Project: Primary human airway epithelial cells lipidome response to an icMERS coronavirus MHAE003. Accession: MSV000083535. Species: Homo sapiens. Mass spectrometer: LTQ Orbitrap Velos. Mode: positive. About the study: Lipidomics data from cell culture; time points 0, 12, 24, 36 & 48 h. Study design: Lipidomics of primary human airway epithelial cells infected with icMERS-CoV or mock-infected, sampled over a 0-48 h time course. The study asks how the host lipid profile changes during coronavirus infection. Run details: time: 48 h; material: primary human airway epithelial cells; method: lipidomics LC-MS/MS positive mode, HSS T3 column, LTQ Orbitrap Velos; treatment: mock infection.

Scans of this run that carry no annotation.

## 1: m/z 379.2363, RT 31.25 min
- VERY STRONG [over 70%]: 361.4445
- STRONG [30 to 70%]: 308.2737
- MEDIUM [10 to 30%]: 362.3937
- WEAK [up to 10%]: 151.1557, 165.1472, 219.1143, 239.2387, 249.3042, 251.3002, 267.3238, 347.4014, 349.6726

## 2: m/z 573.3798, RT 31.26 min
- VERY STRONG [over 70%]: 555.6534
- STRONG [30 to 70%]: 461.4925
- MEDIUM [10 to 30%]: 202.1674, 450.5350, 488.5462, 513.5321, 515.6152, 517.5525, 527.7975, 537.5533, 538.5065, 554.7761, 556.7016, 558.6898

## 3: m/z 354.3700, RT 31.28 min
- VERY STRONG [over 70%]: 103.1046, 175.1254
- STRONG [30 to 70%]: 337.3634
- WEAK [up to 10%]: 175.8914, 222.2435, 267.1744, 270.2319, 294.2936, 317.7312

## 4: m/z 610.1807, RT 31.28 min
- VERY STRONG [over 70%]: 355.0697
- MEDIUM [10 to 30%]: 149.0448, 221.0841, 239.0947, 281.0511, 285.0096, 299.0616
- WEAK [up to 10%]: 167.0553, 311.2944, 344.9764, 400.9848, 415.0362, 418.9950, 525.3871

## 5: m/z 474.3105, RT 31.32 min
- VERY STRONG [over 70%]: 418.4677, 457.4706
- WEAK [up to 10%]: 326.2704, 362.3778, 417.3137, 455.6853

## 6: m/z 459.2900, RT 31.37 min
- VERY STRONG [over 70%]: 403.2318
- MEDIUM [10 to 30%]: 402.2271, 441.2559
- WEAK [up to 10%]: 346.1654, 347.1425, 385.1908, 401.2236

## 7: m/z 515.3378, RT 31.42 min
- VERY STRONG [over 70%]: 459.2649
- STRONG [30 to 70%]: 441.2548
- MEDIUM [10 to 30%]: 403.2030
- WEAK [up to 10%]: 347.1418, 385.1953, 401.2138, 497.3174

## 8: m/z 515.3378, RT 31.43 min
- VERY STRONG [over 70%]: 459.4476
- MEDIUM [10 to 30%]: 441.4246, 497.4872
- WEAK [up to 10%]: 458.7859

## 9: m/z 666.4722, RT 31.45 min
- VERY STRONG [over 70%]: 210.2461
- MEDIUM [10 to 30%]: 138.1050
- WEAK [up to 10%]: 153.1483, 211.1349, 581.5405, 609.6746, 610.7074, 648.7759, 649.8574

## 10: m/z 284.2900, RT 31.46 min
- VERY STRONG [over 70%]: 267.2744
- STRONG [30 to 70%]: 224.2393, 239.2968, 249.2787
- MEDIUM [10 to 30%]: 151.1375, 153.1093, 210.2313, 223.2838, 240.2924, 242.2985, 252.2737
- WEAK [up to 10%]: 95.1195, 113.0177, 197.2486

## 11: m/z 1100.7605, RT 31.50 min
- VERY STRONG [over 70%]: 227.2872
- STRONG [30 to 70%]: 1084.0533
- WEAK [up to 10%]: 228.0105, 403.4930, 425.5016, 531.5546, 575.6230, 619.6721, 857.8496, 901.9727, 1082.9891

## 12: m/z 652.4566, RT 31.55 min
- VERY STRONG [over 70%]: 195.1774, 565.6631, 634.8101, 635.6750
- STRONG [30 to 70%]: 196.9999, 547.6287, 589.8411, 592.6606, 593.6005, 594.7909
- MEDIUM [10 to 30%]: 567.5260, 589.1258, 608.9318, 633.9208

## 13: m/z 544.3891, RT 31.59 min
- VERY STRONG [over 70%]: 457.4401, 526.6737
- STRONG [30 to 70%]: 527.4997
- MEDIUM [10 to 30%]: 456.8266, 459.4202, 481.4801, 484.4536, 485.4785, 486.5263, 488.4709, 499.5995, 508.3723, 525.7408, 536.0738

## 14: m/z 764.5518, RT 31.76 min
- VERY STRONG [over 70%]: 227.2836
- STRONG [30 to 70%]: 199.2227, 747.7332
- MEDIUM [10 to 30%]: 746.9438
- WEAK [up to 10%]: 459.5343, 487.5288, 578.6853, 579.6777, 623.7737, 705.7913, 745.9590

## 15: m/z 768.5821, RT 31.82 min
- VERY STRONG [over 70%]: 227.2226
- STRONG [30 to 70%]: 199.2048
- MEDIUM [10 to 30%]: 751.7797
- WEAK [up to 10%]: 227.8546, 359.3563, 709.6973, 750.7988

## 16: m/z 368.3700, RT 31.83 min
- VERY STRONG [over 70%]: 340.3574
- STRONG [30 to 70%]: 295.2996
- MEDIUM [10 to 30%]: 326.3414
- WEAK [up to 10%]: 95.0856, 97.1012, 109.1012, 111.1168, 123.1168, 284.2948, 294.3160, 308.3312, 323.3308, 350.3419

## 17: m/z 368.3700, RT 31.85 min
- VERY STRONG [over 70%]: 309.3813, 341.2163, 351.3386
- STRONG [30 to 70%]: 324.3974, 327.2560
- MEDIUM [10 to 30%]: 110.9125, 124.1406, 132.1568, 224.2757, 255.3185, 285.2290, 296.3540, 312.2941, 338.7073

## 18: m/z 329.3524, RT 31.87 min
- VERY STRONG [over 70%]: 311.3846
- STRONG [30 to 70%]: 251.2343, 253.1530
- MEDIUM [10 to 30%]: 175.2180
- WEAK [up to 10%]: 129.1233, 211.8564, 244.2837, 259.2961, 272.1611, 286.3556, 293.3272, 302.3037, 314.2805, 315.1557

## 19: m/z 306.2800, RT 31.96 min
- VERY STRONG [over 70%]: 246.2954
- STRONG [30 to 70%]: 123.1603, 194.1402, 221.2268, 222.2145, 248.1713, 260.3224, 262.2293, 264.2929, 289.3505
- MEDIUM [10 to 30%]: 124.9837, 136.9872, 148.0114, 301.1804

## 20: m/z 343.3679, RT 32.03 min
- VERY STRONG [over 70%]: 217.1527
- STRONG [30 to 70%]: 284.7821, 301.3123, 308.3611, 340.2780
- MEDIUM [10 to 30%]: 121.1470, 135.1577, 184.0903, 191.2267, 216.2556, 229.7825, 251.2576, 267.3092, 272.1448

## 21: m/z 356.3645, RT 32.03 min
- VERY STRONG [over 70%]: 338.3416
- MEDIUM [10 to 30%]: 295.2994, 296.3314, 310.3466
- WEAK [up to 10%]: 95.0855, 100.0756, 103.0754, 104.0787, 226.2533, 286.0101, 287.0064, 310.3165, 328.3227, 339.3447

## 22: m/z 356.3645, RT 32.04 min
- VERY STRONG [over 70%]: 339.3755
- MEDIUM [10 to 30%]: 296.3192, 299.2542, 311.3226
- WEAK [up to 10%]: 98.0854, 143.1317, 230.1245, 268.2347, 269.1163, 272.2604, 281.3007, 293.2964, 312.2983, 340.3576

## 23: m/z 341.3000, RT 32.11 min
- VERY STRONG [over 70%]: 285.3298
- STRONG [30 to 70%]: 267.2885
- MEDIUM [10 to 30%]: 95.1093, 97.1318, 109.1291, 111.1122, 123.1468, 137.1395
- WEAK [up to 10%]: 81.1009, 85.1158, 151.1962, 267.9349, 281.3492, 285.9733

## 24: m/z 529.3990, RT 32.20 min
- VERY STRONG [over 70%]: 511.5411
- STRONG [30 to 70%]: 512.4871
- MEDIUM [10 to 30%]: 469.5525, 473.3412, 487.4330, 493.4828
- WEAK [up to 10%]: 371.3920, 397.4397, 415.6692, 417.5011, 455.5103, 466.5485, 482.3147, 494.4834

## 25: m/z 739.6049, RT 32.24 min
- VERY STRONG [over 70%]: 721.7555
- STRONG [30 to 70%]: 679.7686, 680.7565, 722.6991
- MEDIUM [10 to 30%]: 381.4087, 399.4930, 639.1365, 639.7509, 641.7981, 657.6621, 665.6899, 676.7935, 681.6578, 695.7300

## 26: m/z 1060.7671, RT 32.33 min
- VERY STRONG [over 70%]: 227.2289
- MEDIUM [10 to 30%]: 1044.0237
- WEAK [up to 10%]: 228.1788, 315.3254, 359.4161, 403.4725, 491.7138, 817.8018, 975.8784, 1042.9562

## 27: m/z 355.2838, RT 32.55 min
- VERY STRONG [over 70%]: 243.2017
- STRONG [30 to 70%]: 131.0050
- MEDIUM [10 to 30%]: 103.1318, 113.1004, 299.2627, 338.3740
- WEAK [up to 10%]: 71.0851, 225.0468, 239.2834, 244.0814, 267.3082, 309.3718, 310.3453

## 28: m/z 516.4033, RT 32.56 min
- VERY STRONG [over 70%]: 471.5312
- STRONG [30 to 70%]: 460.4789, 499.5617
- MEDIUM [10 to 30%]: 481.5388
- WEAK [up to 10%]: 373.1692, 377.9225, 431.3070, 432.3849, 444.8371, 453.5483, 470.3288, 472.4594, 474.7477, 507.8850

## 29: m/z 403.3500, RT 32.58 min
- VERY STRONG [over 70%]: 175.2112, 176.2078, 230.2867, 254.3216, 272.3314
- STRONG [30 to 70%]: 159.2081, 177.2207, 215.2450, 231.2610, 253.2901, 383.6602

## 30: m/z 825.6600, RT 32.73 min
- VERY STRONG [over 70%]: 424.4724
- STRONG [30 to 70%]: 423.5059, 425.4701
- MEDIUM [10 to 30%]: 807.9264
- WEAK [up to 10%]: 640.8000, 684.7126, 764.9689, 766.0123, 766.8140, 767.8187, 782.7872, 790.0314, 808.8491

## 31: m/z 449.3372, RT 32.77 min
- VERY STRONG [over 70%]: 393.3807
- MEDIUM [10 to 30%]: 403.7151
- WEAK [up to 10%]: 135.1519, 137.1341, 165.1638, 229.2332, 253.2211, 333.2950, 337.3398, 376.3924, 379.4164, 408.4510, 414.3890, 417.6523

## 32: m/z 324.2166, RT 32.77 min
- VERY STRONG [over 70%]: 323.2256
- MEDIUM [10 to 30%]: 324.2292, 324.3253
- WEAK [up to 10%]: 323.0229, 323.1296, 323.1641, 323.2925, 323.3230, 323.3588, 323.3735, 324.0986

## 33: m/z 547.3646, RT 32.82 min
- VERY STRONG [over 70%]: 529.6290
- STRONG [30 to 70%]: 515.6942, 530.5908
- MEDIUM [10 to 30%]: 434.5164, 487.4578, 489.5113, 490.4094, 511.6658, 514.6845, 528.6145
- WEAK [up to 10%]: 405.2661, 473.5591, 491.6003, 538.4471

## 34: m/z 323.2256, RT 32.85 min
- VERY STRONG [over 70%]: 305.3272
- MEDIUM [10 to 30%]: 265.2928, 306.3144
- WEAK [up to 10%]: 97.1095, 141.1408, 149.1545, 169.1177, 192.1706, 195.1260, 213.0997, 238.7482, 267.3351, 278.2852, 281.3468

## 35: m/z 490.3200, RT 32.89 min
- VERY STRONG [over 70%]: 378.1908
- STRONG [30 to 70%]: 377.1877, 434.2537
- MEDIUM [10 to 30%]: 433.2489, 490.3153
- WEAK [up to 10%]: 223.9764, 321.1236, 322.1283, 488.2260

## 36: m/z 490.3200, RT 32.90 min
- VERY STRONG [over 70%]: 434.3920
- MEDIUM [10 to 30%]: 433.4151, 473.4954
- WEAK [up to 10%]: 377.3279, 378.3268, 435.3621, 472.7121

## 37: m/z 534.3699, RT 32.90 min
- VERY STRONG [over 70%]: 377.1877, 433.2496
- MEDIUM [10 to 30%]: 489.3120
- WEAK [up to 10%]: 321.1248

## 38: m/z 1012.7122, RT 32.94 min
- VERY STRONG [over 70%]: 227.2141
- MEDIUM [10 to 30%]: 227.8187, 995.9331
- WEAK [up to 10%]: 359.3527, 487.4709, 531.5834, 769.7859, 994.9712

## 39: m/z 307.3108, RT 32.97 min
- VERY STRONG [over 70%]: 250.3019, 289.3470
- MEDIUM [10 to 30%]: 137.1500, 138.1808, 251.2430
- WEAK [up to 10%]: 81.1119, 123.0008, 179.2145, 181.1188, 207.2560, 222.2151, 223.2852, 249.2721, 290.2798

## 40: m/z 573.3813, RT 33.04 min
- VERY STRONG [over 70%]: 555.6378
- STRONG [30 to 70%]: 515.5031, 554.6437
- MEDIUM [10 to 30%]: 459.6591, 475.3694, 491.6895, 510.6065, 513.5775, 527.5840, 537.5637, 541.6957, 550.4370, 556.6273, 563.9313

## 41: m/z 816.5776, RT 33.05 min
- VERY STRONG [over 70%]: 798.8206
- STRONG [30 to 70%]: 631.7656, 702.6992
- MEDIUM [10 to 30%]: 184.1009
- WEAK [up to 10%]: 390.4196, 662.7593, 675.7363, 757.7756, 780.8345, 782.8949, 799.8694

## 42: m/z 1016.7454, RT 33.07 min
- VERY STRONG [over 70%]: 227.2518
- MEDIUM [10 to 30%]: 1000.0063
- WEAK [up to 10%]: 228.2560, 271.3293, 773.7544, 998.8070

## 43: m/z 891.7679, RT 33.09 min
- VERY STRONG [over 70%]: 184.0732
- MEDIUM [10 to 30%]: 185.0752, 463.2200, 804.5566
- WEAK [up to 10%]: 111.9011, 138.1450, 207.9971, 233.1270, 409.4907, 501.2979, 600.1526, 600.9217, 636.0831, 869.5533

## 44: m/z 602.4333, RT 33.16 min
- VERY STRONG [over 70%]: 515.4969
- MEDIUM [10 to 30%]: 584.7681, 585.6537
- WEAK [up to 10%]: 319.3875, 489.5869, 504.7935, 539.6200, 543.5626, 544.6365, 555.7073, 557.7563, 559.0293, 583.7449, 593.2870

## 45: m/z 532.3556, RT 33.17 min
- VERY STRONG [over 70%]: 476.5088, 514.5996
- STRONG [30 to 70%]: 475.4770, 487.5612, 515.4842
- MEDIUM [10 to 30%]: 473.4853, 474.4413, 496.5708, 497.5808, 513.6962
- WEAK [up to 10%]: 471.5600, 479.6865, 489.4741, 504.5480

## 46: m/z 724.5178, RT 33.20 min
- VERY STRONG [over 70%]: 625.7194, 626.7554
- STRONG [30 to 70%]: 599.7524, 706.7480
- MEDIUM [10 to 30%]: 364.3334, 600.7433, 630.8164, 665.6453, 666.7509, 681.6884, 705.7062, 707.7494
- WEAK [up to 10%]: 440.4810, 680.8066

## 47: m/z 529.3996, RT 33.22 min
- VERY STRONG [over 70%]: 417.2184, 473.2811
- MEDIUM [10 to 30%]: 267.1144
- WEAK [up to 10%]: 211.0513, 300.9098, 355.9274, 361.1562

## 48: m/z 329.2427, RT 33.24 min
- VERY STRONG [over 70%]: 219.2806, 253.2516
- STRONG [30 to 70%]: 251.3027, 310.7314
- MEDIUM [10 to 30%]: 147.1638, 162.0299, 195.1844, 201.1385, 220.0666, 233.2607, 237.8205, 247.2289, 254.2299, 313.1605

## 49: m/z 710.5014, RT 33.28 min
- VERY STRONG [over 70%]: 196.2203
- MEDIUM [10 to 30%]: 195.1186, 196.9041, 692.5562
- WEAK [up to 10%]: 569.6677, 629.7573, 647.7035, 650.6732, 651.7971, 652.7633, 665.7222, 674.7778, 691.7390, 693.7327

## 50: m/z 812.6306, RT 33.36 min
- VERY STRONG [over 70%]: 207.9978
- STRONG [30 to 70%]: 120.9661, 184.0732
- MEDIUM [10 to 30%]: 605.5508
- WEAK [up to 10%]: 95.0857, 97.1014, 109.1008, 110.0213, 121.1006, 135.1172, 146.9815, 265.2531, 627.5331, 629.4729

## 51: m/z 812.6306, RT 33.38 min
- VERY STRONG [over 70%]: 208.0313, 605.8058, 627.7126, 725.7263, 753.6686
- STRONG [30 to 70%]: 515.5344, 714.8668, 754.7234, 794.8192
- MEDIUM [10 to 30%]: 184.2033, 671.7815, 727.7698, 776.7672, 795.7224

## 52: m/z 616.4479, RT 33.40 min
- VERY STRONG [over 70%]: 517.6082, 598.4914, 599.6028
- STRONG [30 to 70%]: 503.6700, 515.6200, 516.5828, 529.6511, 607.9826
- MEDIUM [10 to 30%]: 476.7137, 504.5226, 535.6237, 558.5833, 571.5525, 581.6190

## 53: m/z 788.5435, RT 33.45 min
- VERY STRONG [over 70%]: 603.7591
- STRONG [30 to 70%]: 770.8051
- MEDIUM [10 to 30%]: 184.1418, 754.9187
- WEAK [up to 10%]: 604.6975, 634.6683, 647.8002, 674.4226, 703.3486, 729.8053, 743.8129, 752.9202, 769.8536, 771.8981

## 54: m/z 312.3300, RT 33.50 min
- VERY STRONG [over 70%]: 240.3016, 256.3064
- STRONG [30 to 70%]: 239.2849
- WEAK [up to 10%]: 212.1895, 238.2147, 241.0901, 262.7225

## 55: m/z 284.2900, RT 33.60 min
- VERY STRONG [over 70%]: 267.3356
- MEDIUM [10 to 30%]: 166.1428, 166.9760, 202.2073, 228.2856
- WEAK [up to 10%]: 99.0203, 133.1420, 154.1864, 163.2114, 187.0925, 200.1954, 223.1735, 225.2143, 241.2532

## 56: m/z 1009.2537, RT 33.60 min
- VERY STRONG [over 70%]: 846.5524
- STRONG [30 to 70%]: 847.5556
- WEAK [up to 10%]: 347.0973, 365.1043, 509.1488, 527.1585, 684.5021

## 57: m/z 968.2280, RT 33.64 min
- VERY STRONG [over 70%]: 594.3820
- STRONG [30 to 70%]: 227.2606
- MEDIUM [10 to 30%]: 612.2756
- WEAK [up to 10%]: 340.1027, 593.7546, 595.3051, 703.7869, 704.8179, 882.7585, 949.9637, 951.2892, 952.0315

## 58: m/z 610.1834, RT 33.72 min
- VERY STRONG [over 70%]: 285.0094, 355.0696
- STRONG [30 to 70%]: 149.0448, 221.0839, 299.0616
- MEDIUM [10 to 30%]: 167.0553, 239.0946, 281.0511, 344.9760, 400.9846, 418.9949
- WEAK [up to 10%]: 225.0426, 268.9785, 415.0366

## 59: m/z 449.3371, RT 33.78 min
- VERY STRONG [over 70%]: 431.4977
- WEAK [up to 10%]: 140.1333, 179.2235, 317.2811, 327.7872, 333.3862, 347.3950, 355.3848, 364.2804, 379.3599, 392.8226, 393.4747, 432.4044, 433.2937

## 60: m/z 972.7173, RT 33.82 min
- VERY STRONG [over 70%]: 955.9480
- STRONG [30 to 70%]: 271.2264, 359.3632, 954.9150
- MEDIUM [10 to 30%]: 229.2754, 315.3903, 403.4522, 729.7151
- WEAK [up to 10%]: 447.4665, 491.5989, 579.5612, 773.8307, 810.7493, 954.0135

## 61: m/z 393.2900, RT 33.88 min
- VERY STRONG [over 70%]: 149.0866, 280.2700, 281.2753
- STRONG [30 to 70%]: 113.1525, 150.1057, 151.1431
- MEDIUM [10 to 30%]: 167.1432, 168.0885, 169.1425, 262.1301, 263.2114
- WEAK [up to 10%]: 109.1462, 165.1969, 261.0356

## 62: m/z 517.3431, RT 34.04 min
- VERY STRONG [over 70%]: 461.4520
- MEDIUM [10 to 30%]: 443.5081, 462.0647
- WEAK [up to 10%]: 387.4545, 405.4036, 499.5901

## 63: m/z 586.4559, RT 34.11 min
- VERY STRONG [over 70%]: 568.5469, 569.5908
- STRONG [30 to 70%]: 530.4459
- MEDIUM [10 to 30%]: 313.2751, 474.5272, 499.5402, 501.4575, 523.6816, 525.5021, 526.2936, 527.2053, 541.8522, 550.5569, 556.3965

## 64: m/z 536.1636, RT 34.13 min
- VERY STRONG [over 70%]: 299.0616
- STRONG [30 to 70%]: 149.0448, 281.0510, 415.0363
- MEDIUM [10 to 30%]: 167.0552, 344.9759, 359.0283
- WEAK [up to 10%]: 140.1433, 221.0840, 223.0633, 225.0424, 239.0946, 341.0175, 499.4510

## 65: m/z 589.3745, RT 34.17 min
- VERY STRONG [over 70%]: 571.7295
- STRONG [30 to 70%]: 526.6855, 529.5616, 530.7605, 531.7550, 533.3939, 572.7596
- MEDIUM [10 to 30%]: 477.5792, 504.6935, 515.6165, 544.6595, 545.4541, 553.7131, 570.8762

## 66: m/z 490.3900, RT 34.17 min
- VERY STRONG [over 70%]: 100.1121
- STRONG [30 to 70%]: 273.1122
- MEDIUM [10 to 30%]: 191.1057, 287.1636, 305.1745
- WEAK [up to 10%]: 102.0986, 104.9993, 113.0074, 203.1057, 320.8576, 371.1626, 482.4468

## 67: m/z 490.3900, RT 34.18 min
- VERY STRONG [over 70%]: 473.4804
- MEDIUM [10 to 30%]: 273.1652, 455.4451, 472.6688
- WEAK [up to 10%]: 151.1468, 305.3095, 329.2382, 391.3056, 430.3835, 431.5153, 434.3567, 445.4911, 481.9077

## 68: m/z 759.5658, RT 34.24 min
- VERY STRONG [over 70%]: 184.1770
- MEDIUM [10 to 30%]: 505.3066, 575.7010, 742.7766, 743.7795
- WEAK [up to 10%]: 281.1691, 282.2290, 283.1304, 357.1897, 503.4197, 504.4275, 617.7426, 619.6688, 748.7950

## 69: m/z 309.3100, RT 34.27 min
- VERY STRONG [over 70%]: 95.0742, 251.3062, 292.3014
- STRONG [30 to 70%]: 99.0714, 239.2831, 281.8740
- MEDIUM [10 to 30%]: 182.2103, 183.1105, 306.1376

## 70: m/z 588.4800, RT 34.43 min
- VERY STRONG [over 70%]: 530.6061, 543.5594, 570.6464
- STRONG [30 to 70%]: 528.1686, 571.6406
- MEDIUM [10 to 30%]: 476.6677, 488.6745, 503.5067, 504.3278, 525.5793, 529.1487, 544.6904, 552.4268, 553.5822

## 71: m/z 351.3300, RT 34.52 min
- VERY STRONG [over 70%]: 183.1118, 239.2972, 253.3112
- STRONG [30 to 70%]: 109.1366, 123.1154, 169.2166, 179.2020, 221.2287, 235.2427, 334.2988
- MEDIUM [10 to 30%]: 141.0639, 155.1295, 268.0355, 291.2369

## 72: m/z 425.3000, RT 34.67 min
- VERY STRONG [over 70%]: 369.4281
- MEDIUM [10 to 30%]: 219.2536, 341.4048
- WEAK [up to 10%]: 141.1798, 155.1627, 211.1748, 267.2892, 313.3892, 323.3867, 367.7029, 370.4125, 379.6991

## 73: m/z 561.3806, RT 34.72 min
- VERY STRONG [over 70%]: 543.6213
- MEDIUM [10 to 30%]: 441.5392, 498.5657, 501.7004, 503.5814, 505.5094, 516.5680, 525.5364, 542.7253, 544.6606
- WEAK [up to 10%]: 449.4745, 502.5955, 515.7393, 519.5171

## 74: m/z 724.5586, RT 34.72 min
- VERY STRONG [over 70%]: 630.5294
- MEDIUM [10 to 30%]: 184.0730, 518.4055, 604.5335
- WEAK [up to 10%]: 120.9664, 146.9810, 148.1271, 199.1678, 227.2029, 329.0112, 524.8094, 583.4254, 626.5198, 692.4810

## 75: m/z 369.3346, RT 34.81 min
- VERY STRONG [over 70%]: 353.3475
- STRONG [30 to 70%]: 123.1459, 244.2564
- MEDIUM [10 to 30%]: 93.1248, 111.1480, 121.0673, 125.1108, 168.1334, 195.2154, 295.2863, 309.6830, 312.3510, 314.3126, 335.2661

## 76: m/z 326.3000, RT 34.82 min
- VERY STRONG [over 70%]: 268.3200
- STRONG [30 to 70%]: 97.0737, 294.3533
- MEDIUM [10 to 30%]: 109.1293, 123.1089, 137.1529
- WEAK [up to 10%]: 138.1136, 151.1827, 168.0471, 179.1430, 229.0992, 247.9798, 256.3159, 269.2740

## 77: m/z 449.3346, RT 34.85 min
- VERY STRONG [over 70%]: 431.6524
- WEAK [up to 10%]: 137.0359, 207.2176, 235.2921, 309.3263, 353.3973, 365.6631, 375.7297, 392.8064, 408.9433, 417.5146, 433.3843, 441.3432, 446.4555

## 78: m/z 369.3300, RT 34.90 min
- VERY STRONG [over 70%]: 243.2771
- STRONG [30 to 70%]: 309.3312, 313.3529, 327.3864
- MEDIUM [10 to 30%]: 149.1842, 229.2051, 270.8288, 328.3155
- WEAK [up to 10%]: 127.0845, 221.2361, 277.9612

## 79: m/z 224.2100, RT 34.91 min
- VERY STRONG [over 70%]: 124.1324, 138.1074
- MEDIUM [10 to 30%]: 113.1127, 125.0816, 127.0400, 153.1453, 164.1825, 182.1856
- WEAK [up to 10%]: 154.1119, 165.0412, 167.9955, 178.2150

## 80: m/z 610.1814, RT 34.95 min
- VERY STRONG [over 70%]: 355.0696
- MEDIUM [10 to 30%]: 149.0447, 221.0840, 239.0947, 281.0511, 285.0094, 299.0615
- WEAK [up to 10%]: 167.0554, 225.0428, 344.9757, 400.9843, 415.0360, 418.9952, 489.0570

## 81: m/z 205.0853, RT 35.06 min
- VERY STRONG [over 70%]: 163.1828
- STRONG [30 to 70%]: 146.9878
- MEDIUM [10 to 30%]: 83.0386, 145.1259, 162.2072, 163.9467, 200.1431
- WEAK [up to 10%]: 139.1551, 148.0567, 191.9795

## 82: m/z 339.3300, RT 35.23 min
- VERY STRONG [over 70%]: 322.3088
- STRONG [30 to 70%]: 255.3004
- MEDIUM [10 to 30%]: 153.1337, 171.2042, 199.0435, 273.2720, 279.2423, 320.7025, 323.0882

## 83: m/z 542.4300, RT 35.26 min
- VERY STRONG [over 70%]: 341.3241, 542.4311
- STRONG [30 to 70%]: 123.1168, 340.3211, 342.3271
- MEDIUM [10 to 30%]: 124.1201
- WEAK [up to 10%]: 283.2630, 284.2664, 300.2898, 301.2933, 302.2961, 367.3401, 368.3435, 423.4024

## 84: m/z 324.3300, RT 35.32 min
- VERY STRONG [over 70%]: 289.3578
- STRONG [30 to 70%]: 240.2631
- MEDIUM [10 to 30%]: 97.1336, 139.1629, 198.1836, 279.2798, 305.7807
- WEAK [up to 10%]: 135.1540, 167.8027, 183.2188, 199.0647, 210.2365, 256.2753, 264.1767

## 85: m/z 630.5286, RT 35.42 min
- VERY STRONG [over 70%]: 519.5767
- STRONG [30 to 70%]: 518.5894
- MEDIUM [10 to 30%]: 476.5638
- WEAK [up to 10%]: 475.5751, 477.5515, 545.6953, 613.6026, 616.7540

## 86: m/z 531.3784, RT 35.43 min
- VERY STRONG [over 70%]: 377.1876, 419.1974
- STRONG [30 to 70%]: 433.2498, 475.2592
- MEDIUM [10 to 30%]: 300.9092, 301.9113
- WEAK [up to 10%]: 109.1011, 227.0827, 269.0935, 321.1257, 356.9330, 363.1370, 489.3139, 489.8854

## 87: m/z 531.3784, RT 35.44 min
- VERY STRONG [over 70%]: 475.4012
- MEDIUM [10 to 30%]: 513.6263
- WEAK [up to 10%]: 419.4379, 473.7015, 476.3267, 489.5674, 495.5088, 496.4187, 514.4163

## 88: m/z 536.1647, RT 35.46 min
- VERY STRONG [over 70%]: 299.0618
- STRONG [30 to 70%]: 149.0449, 281.0511, 415.0364
- MEDIUM [10 to 30%]: 167.0554, 221.0842, 344.9765, 359.0284
- WEAK [up to 10%]: 223.0633, 225.0433, 239.0947, 326.9646, 341.0183, 503.1081

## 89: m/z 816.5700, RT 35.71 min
- VERY STRONG [over 70%]: 631.7902
- STRONG [30 to 70%]: 702.7087, 798.7460
- MEDIUM [10 to 30%]: 492.6015, 799.7247
- WEAK [up to 10%]: 184.1153, 662.6571, 675.6576, 697.6912, 729.8127, 757.5782, 780.7594, 782.8652, 808.3564

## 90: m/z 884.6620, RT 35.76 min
- VERY STRONG [over 70%]: 227.2571
- MEDIUM [10 to 30%]: 227.8744
- WEAK [up to 10%]: 271.2888, 359.3364, 866.9440, 867.8671

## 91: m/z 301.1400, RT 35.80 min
- VERY STRONG [over 70%]: 171.1928, 201.2171, 287.3365
- STRONG [30 to 70%]: 83.0744, 119.1129, 135.1233, 140.0973, 189.2365, 191.2462, 202.0999, 219.1286, 225.2670, 231.8988
- MEDIUM [10 to 30%]: 248.9675
